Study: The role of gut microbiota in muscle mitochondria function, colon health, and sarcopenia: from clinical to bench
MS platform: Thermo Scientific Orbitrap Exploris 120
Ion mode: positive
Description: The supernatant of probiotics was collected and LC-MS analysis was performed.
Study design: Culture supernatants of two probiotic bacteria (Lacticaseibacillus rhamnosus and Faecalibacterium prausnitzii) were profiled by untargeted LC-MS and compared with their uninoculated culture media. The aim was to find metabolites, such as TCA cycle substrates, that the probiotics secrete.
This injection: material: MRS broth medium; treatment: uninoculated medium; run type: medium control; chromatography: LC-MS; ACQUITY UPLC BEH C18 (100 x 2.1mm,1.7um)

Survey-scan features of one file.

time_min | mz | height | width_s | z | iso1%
3.58 | 684.4 | 5.7e5 | 3 | - | -
3.58 | 460.2 | 5.5e5 | 3 | - | -
3.58 | 354.1 | 5.3e5 | 3 | 1 | 29
3.58 | 519.3 | 5.2e5 | 5 | 1 | 26
3.58 | 501.2 | 5.2e5 | 3 | - | -
3.59 | 566.3 | 8.0e6 | 3 | 1 | 26
3.59 | 394.2 | 6.6e6 | 3 | 1 | 16
3.59 | 513.3 | 6.4e6 | 3 | 1 | 24
3.59 | 576.3 | 4.1e6 | 4 | 1 | 25
3.59 | 210.0 | 3.5e6 | 3 | - | -
3.59 | 727.3 | 2.1e6 | 3 | 1 | 40
3.59 | 801.4 | 1.7e6 | 4 | 1 | 40
3.59 | 319.2 | 1.5e6 | 3 | - | -
3.59 | 451.2 | 1.5e6 | 3 | 1 | 33
3.59 | 588.2 | 1.4e6 | 3 | 1 | 23
3.59 | 554.3 | 1.4e6 | 9 | 1 | 27
3.59 | 257.2 | 1.3e6 | 4 | - | -
3.59 | 582.2 | 1.2e6 | 3 | 1 | 44
3.59 | 416.2 | 1.0e6 | 6 | - | -
3.59 | 341.2 | 1.0e6 | 5 | - | -
3.59 | 117.1 | 7.8e5 | 3 | - | -
3.59 | 604.3 | 7.3e5 | 5 | 1 | 50
3.59 | 624.3 | 7.0e5 | 5 | - | -
3.59 | 749.3 | 6.8e5 | 3 | 1 | 45
3.59 | 603.2 | 5.7e5 | 3 | - | -
3.59 | 385.2 | 5.7e5 | 3 | - | -
3.59 | 670.3 | 5.5e5 | 3 | - | -
3.60 | 247.1 | 4.1e6 | 5 | - | -
3.60 | 372.2 | 3.7e6 | 3 | 1 | 16
3.60 | 149.0 | 3.5e6 | 3 | 1 | 9
3.60 | 75.0 | 2.7e6 | 3 | - | -
3.60 | 74.0 | 1.9e6 | 3 | - | -
3.60 | 544.3 | 1.6e6 | 4 | 1 | 22
3.60 | 375.1 | 1.4e6 | 3 | - | -
3.60 | 397.0 | 1.3e6 | 3 | - | -
3.60 | 584.1 | 1.2e6 | 5 | - | -
3.60 | 196.1 | 1.2e6 | 5 | - | -
3.60 | 102.1 | 9.9e5 | 11 | - | -
3.60 | 705.3 | 9.5e5 | 7 | 1 | 43
3.60 | 410.2 | 9.1e5 | 8 | 1 | 19
3.60 | 332.2 | 6.9e5 | 4 | - | -
3.60 | 316.1 | 5.5e5 | 8 | - | -
3.61 | 635.3 | 6.2e6 | 5 | 1 | 34
3.61 | 365.1 | 5.6e6 | 3 | 1 | 13
3.61 | 613.3 | 2.1e6 | 4 | - | -
3.61 | 657.3 | 1.1e6 | 4 | 1 | 34
3.61 | 291.1 | 6.8e5 | 5 | - | -
3.61 | 683.3 | 6.3e5 | 4 | - | -
3.61 | 192.1 | 6.2e5 | 9 | - | -
3.61 | 381.1 | 5.9e5 | 3 | - | -
3.61 | 651.2 | 5.9e5 | 5 | 1 | 35
3.62 | 230.1 | 3.8e6 | 3 | - | -
3.62 | 284.1 | 2.9e6 | 3 | - | -
3.62 | 302.1 | 1.3e6 | 5 | - | -
3.62 | 497.3 | 1.0e6 | 3 | - | -
3.62 | 755.4 | 1.0e6 | 3 | 1 | 29
3.62 | 362.2 | 9.0e5 | 4 | - | -
3.62 | 225.1 | 8.2e5 | 4 | - | -
3.62 | 273.1 | 6.6e5 | 5 | - | -
3.62 | 608.3 | 5.9e5 | 4 | - | -
3.62 | 306.1 | 5.8e5 | 3 | - | -
3.62 | 678.3 | 5.6e5 | 5 | - | -
3.63 | 853.4 | 4.6e6 | 4 | 1 | 44
3.63 | 211.1 | 3.4e6 | 3 | 1 | 16
3.63 | 226.1 | 2.9e6 | 3 | - | -
3.63 | 614.3 | 2.2e6 | 3 | 1 | 34
3.63 | 216.1 | 2.2e6 | 3 | - | -
3.63 | 496.8 | 1.8e6 | 3 | - | -
3.63 | 875.4 | 1.1e6 | 4 | - | -
3.63 | 585.3 | 1.1e6 | 3 | 1 | 35
3.63 | 353.1 | 1.1e6 | 6 | - | -
3.63 | 331.2 | 9.8e5 | 3 | - | -
3.63 | 300.2 | 7.7e5 | 4 | - | -
3.63 | 255.1 | 6.3e5 | 4 | - | -
3.65 | 204.1 | 3.1e6 | 10 | - | -
3.65 | 753.4 | 3.0e6 | 3 | 1 | 38
3.65 | 499.2 | 3.0e6 | 3 | 1 | 24
3.65 | 876.4 | 2.8e6 | 3 | 1 | 42
3.65 | 358.2 | 2.3e6 | 3 | - | -
3.65 | 160.1 | 2.1e6 | 3 | - | -
3.65 | 775.4 | 1.9e6 | 4 | 1 | 46
3.65 | 556.3 | 1.4e6 | 4 | 1 | 32
3.65 | 1013.5 | 1.0e6 | 4 | 1 | 55
3.65 | 579.3 | 8.6e5 | 8 | - | -
3.65 | 831.4 | 8.4e5 | 4 | 1 | 55
3.65 | 344.2 | 8.1e5 | 3 | - | -
3.65 | 528.3 | 7.1e5 | 3 | - | -
3.65 | 926.5 | 6.9e5 | 5 | 1 | 55
3.65 | 848.4 | 6.1e5 | 5 | - | -
3.65 | 735.3 | 5.3e5 | 5 | 1 | 49
3.66 | 521.2 | 8.0e6 | 3 | 1 | 23
3.66 | 229.1 | 4.0e6 | 4 | - | -
3.66 | 180.1 | 2.5e6 | 5 | - | -
3.66 | 361.2 | 1.9e6 | 3 | - | -
3.66 | 315.2 | 1.8e6 | 4 | - | -
3.66 | 144.1 | 1.6e6 | 6 | 1 | 15
3.66 | 537.2 | 1.4e6 | 3 | 1 | 34
3.66 | 412.2 | 1.1e6 | 3 | 1 | 19
3.66 | 477.2 | 9.8e5 | 3 | 1 | 20
3.66 | 244.6 | 8.8e5 | 4 | - | -
